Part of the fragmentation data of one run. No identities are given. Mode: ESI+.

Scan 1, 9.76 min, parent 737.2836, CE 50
142.822:4 158.136:5 246.096:5 261.088:100 262.091:54 263.085:44 264.086:21

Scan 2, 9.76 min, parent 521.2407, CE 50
124.999:21 218.882:20 283.070:100 430.903:18

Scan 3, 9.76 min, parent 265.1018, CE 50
51.407:4 61.575:4 78.479:4 114.072:19 167.136:5 247.092:100

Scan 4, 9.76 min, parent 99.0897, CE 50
43.245:95 51.429:82 57.420:99 61.639:77 62.659:84 99.092:100

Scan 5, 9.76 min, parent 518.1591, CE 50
121.005:84 131.956:75 164.989:78 277.065:77 279.059:100

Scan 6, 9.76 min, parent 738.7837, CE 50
157.133:6 261.088:100 262.091:38 263.084:14

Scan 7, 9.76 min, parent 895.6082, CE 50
99.828:100 159.699:80 400.848:89 466.084:81

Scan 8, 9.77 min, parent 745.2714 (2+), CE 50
157.259:17 246.198:20 261.087:100 277.062:37 296.773:18 515.149:20 574.928:20

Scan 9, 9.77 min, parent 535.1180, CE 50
93.006:6 247.039:7 282.006:6 296.024:26 297.022:67 298.022:100 338.056:6 339.050:6

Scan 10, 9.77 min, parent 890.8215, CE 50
341.930:79 437.015:90 452.849:100 510.228:96 728.116:84

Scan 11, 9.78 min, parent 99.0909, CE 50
45.958:96 52.042:93 84.283:100

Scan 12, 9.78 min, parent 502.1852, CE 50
60.899:21 220.810:25 239.107:56 246.096:100 261.088:95 262.090:78 263.086:86 264.087:66

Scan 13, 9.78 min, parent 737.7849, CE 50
157.133:5 261.088:100 262.090:6

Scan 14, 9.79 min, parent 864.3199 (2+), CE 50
228.427:11 261.088:100 277.061:58 427.660:7 913.044:8

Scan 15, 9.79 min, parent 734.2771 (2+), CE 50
239.105:100 240.109:15 277.052:70 295.063:11 387.931:11 494.736:9 515.149:76 516.158:13 861.432:11

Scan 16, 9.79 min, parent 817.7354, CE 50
106.953:74 130.402:80 228.419:100 271.685:90 277.996:87 419.077:94

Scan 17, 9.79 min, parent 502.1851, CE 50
114.072:7 239.106:41 247.092:100 257.323:4 263.087:8 265.102:9 383.132:4 392.048:4 448.740:5 452.973:4

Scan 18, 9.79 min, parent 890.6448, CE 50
104.012:89 151.276:94 155.568:90 174.837:100 201.685:88 224.545:80 253.632:89 326.476:87 349.632:98 479.107:87

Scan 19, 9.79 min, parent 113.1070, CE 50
42.034:3 44.049:7 50.929:3 56.049:3 58.065:3 65.931:3 70.065:24 96.081:18 113.107:100

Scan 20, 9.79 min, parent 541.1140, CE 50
97.077:9 128.095:14 132.043:9 213.879:11 301.002:13 303.016:100 385.067:10 541.117:18

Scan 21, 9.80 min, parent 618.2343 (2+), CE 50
135.453:29 144.934:36 261.089:100 364.782:31

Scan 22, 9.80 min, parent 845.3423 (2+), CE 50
180.831:38 239.106:100 261.089:51 1194.800:42 1217.377:50

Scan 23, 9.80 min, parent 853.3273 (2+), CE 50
183.954:24 239.105:100 277.061:60 642.213:24 722.631:23

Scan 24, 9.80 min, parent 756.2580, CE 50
170.092:40 261.090:50 277.060:100 279.059:55 496.920:39 576.852:45 703.255:36

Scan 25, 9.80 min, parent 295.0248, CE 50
53.994:8 143.307:7 226.326:8 293.010:11 295.025:100

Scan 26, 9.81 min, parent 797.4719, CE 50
299.043:100 395.138:35 467.016:29 714.024:38

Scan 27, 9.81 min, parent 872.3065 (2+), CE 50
214.356:34 228.424:37 277.061:100 280.613:26 362.188:29 402.261:31 610.542:28 1103.607:42

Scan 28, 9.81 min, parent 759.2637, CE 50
261.088:11 283.070:100 283.111:2

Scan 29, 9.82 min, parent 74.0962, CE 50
46.065:12 74.096:100

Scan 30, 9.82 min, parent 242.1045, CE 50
70.065:8 88.076:9 89.079:7 131.118:10 132.121:18 242.105:100

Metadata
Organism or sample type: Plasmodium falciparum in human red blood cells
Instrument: Thermo Orbitrap Exploris 240
Material: red blood cells
Strain: PfD7-GFP
Time: 8 h
Health: infected
Treatment: vehicle (DMSO)
Run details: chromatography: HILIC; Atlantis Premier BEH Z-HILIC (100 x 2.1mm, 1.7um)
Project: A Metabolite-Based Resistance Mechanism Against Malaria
